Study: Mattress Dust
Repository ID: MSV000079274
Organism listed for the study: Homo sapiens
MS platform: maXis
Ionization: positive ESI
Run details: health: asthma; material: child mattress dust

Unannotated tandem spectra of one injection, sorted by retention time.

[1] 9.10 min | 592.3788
# Weak [up to 10%]
133.0861,166.0905,177.1163,188.1031,333.1870,377.2122,589.3771,589.4272,589.8716
# Very strong [over 70%]
592.3803

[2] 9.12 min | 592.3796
# Weak [up to 10%]
133.0869,144.0765,166.0888,177.1148,377.2123,421.2403,427.2980,589.3618,590.4270
# Very strong [over 70%]
592.3795

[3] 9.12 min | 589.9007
# Medium [10 to 30%]
233.1881,377.2150,421.2418
# Strong [30 to 70%]
144.0762,166.0923,188.1075,289.1621,333.1883
# Very strong [over 70%]
133.0860,177.1116

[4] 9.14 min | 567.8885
# Medium [10 to 30%]
166.0918,221.1396,375.2012
# Strong [30 to 70%]
144.0772,210.1152,333.1887,377.2158,421.2425
# Very strong [over 70%]
133.0857,177.1128

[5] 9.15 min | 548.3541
# Weak [up to 10%]
133.0865,144.0770,166.0916,177.1111,333.1889,377.2137,525.2878,545.4016,545.8419
# Very strong [over 70%]
548.3534

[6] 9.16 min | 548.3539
# Weak [up to 10%]
133.0860,144.0764,166.0912,177.1118,221.1384,243.1217,289.1642,377.2153,545.3492
# Very strong [over 70%]
548.3544

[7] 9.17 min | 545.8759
# Medium [10 to 30%]
471.3359
# Strong [30 to 70%]
166.0902,221.1403,333.1907,375.1994,377.2152,421.2429
# Very strong [over 70%]
133.0873,144.0762,177.1124

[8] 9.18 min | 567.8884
# Strong [30 to 70%]
144.0783
# Very strong [over 70%]
133.0883,333.1918,377.2067,526.3416

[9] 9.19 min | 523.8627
# Medium [10 to 30%]
144.0770,221.1381,334.1928,375.2015,421.2367
# Strong [30 to 70%]
166.0888,333.1881,377.2125
# Very strong [over 70%]
133.0864,177.1128

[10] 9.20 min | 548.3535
# Weak [up to 10%]
133.0896,144.0760,164.0710,177.1141,333.1865,545.3967,545.8458,546.4033
# Very strong [over 70%]
548.3530

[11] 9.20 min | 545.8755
# Strong [30 to 70%]
133.0862,155.0655,333.1861,377.2183
# Very strong [over 70%]
177.1118

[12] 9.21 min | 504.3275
# Weak [up to 10%]
133.0858,144.0774,166.0906,177.1119,289.1638,333.1893,377.2143,501.3174,501.8206
# Very strong [over 70%]
504.3272

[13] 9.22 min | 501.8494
# Medium [10 to 30%]
421.2425,481.2639
# Strong [30 to 70%]
144.0765,166.0909,221.1381,289.1620,333.1869,377.2145
# Very strong [over 70%]
133.0869,177.1122

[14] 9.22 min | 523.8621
# Medium [10 to 30%]
166.0902,333.1838,334.1919,377.2153
# Strong [30 to 70%]
133.0869,177.1131
# Very strong [over 70%]
144.0754

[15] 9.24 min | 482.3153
# Weak [up to 10%]
133.0863,144.0766,166.0909,177.1112,289.1625,333.1877,377.2141,479.3028,479.8045
# Very strong [over 70%]
482.3145

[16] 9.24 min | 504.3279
# Weak [up to 10%]
133.0864,144.0772,177.1128,333.1892,377.2176,501.3202,501.3759,501.8156,502.3728
# Very strong [over 70%]
504.3269

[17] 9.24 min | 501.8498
# Medium [10 to 30%]
166.0879,334.1952,413.2914,481.2550
# Strong [30 to 70%]
144.0774,333.1872,377.2125,399.2740
# Very strong [over 70%]
133.0871,177.1127

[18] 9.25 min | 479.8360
# Medium [10 to 30%]
437.2357
# Strong [30 to 70%]
133.0866,144.0764,166.0888,289.1628,377.2136,419.2231,421.2408
# Very strong [over 70%]
177.1124,333.1861

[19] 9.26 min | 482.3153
# Weak [up to 10%]
133.0877,144.0791,177.1130,333.1893,375.2003,377.2150,419.2151,479.3096,479.8033
# Very strong [over 70%]
482.3135

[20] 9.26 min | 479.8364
# Medium [10 to 30%]
188.1028,429.2753,437.2442
# Strong [30 to 70%]
133.0855,166.0900,333.1873,375.1933,377.2109
# Very strong [over 70%]
144.0764,177.1129

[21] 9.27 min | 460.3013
# Weak [up to 10%]
133.0869,177.1120,277.0987,287.1506,333.1913,437.2352,457.2915,457.7922,458.2949
# Very strong [over 70%]
460.3021

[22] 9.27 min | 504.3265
# Weak [up to 10%]
166.0878,177.1178,377.2145,421.2548,457.2905
# Medium [10 to 30%]
501.3768,502.3752
# Very strong [over 70%]
504.3257

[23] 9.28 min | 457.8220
# Strong [30 to 70%]
144.0771,166.0898,233.0718,289.1616,377.2113,421.2415,437.2318
# Very strong [over 70%]
133.0874,177.1104,333.1874

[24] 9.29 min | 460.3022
# Weak [up to 10%]
133.0859,144.0773,177.1116,289.1607,333.1868,377.2166,437.2356,457.2942,457.7950
# Very strong [over 70%]
460.3010

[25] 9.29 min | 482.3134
# Weak [up to 10%]
133.0858,166.0942,217.0996,377.2156,435.2724,479.3092,479.8045
# Very strong [over 70%]
482.3131

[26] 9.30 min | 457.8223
# Strong [30 to 70%]
133.0854,144.0783,233.0678,287.1487,333.1892,334.1918,377.2116,421.2397,437.2364
# Very strong [over 70%]
177.1120

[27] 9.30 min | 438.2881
# Weak [up to 10%]
133.0878,144.0759,189.0456,218.0942,233.0692,377.2122,436.2803
# Medium [10 to 30%]
435.2828,435.7784
# Very strong [over 70%]
438.2875

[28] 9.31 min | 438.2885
# Weak [up to 10%]
133.0842,177.1140,189.0442,233.0737,277.0986,435.2801,435.7787,436.2786,436.7826
# Very strong [over 70%]
438.2874

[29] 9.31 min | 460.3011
# Weak [up to 10%]
377.2123,413.2593,437.2483,457.2842,457.3460,457.7908,458.3507
# Very strong [over 70%]
460.3004

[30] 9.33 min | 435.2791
# Weak [up to 10%]
145.0194,207.0556,333.1902,337.1654
# Medium [10 to 30%]
189.0438,233.0684,277.0963,321.1226,413.2669
# Very strong [over 70%]
435.2770
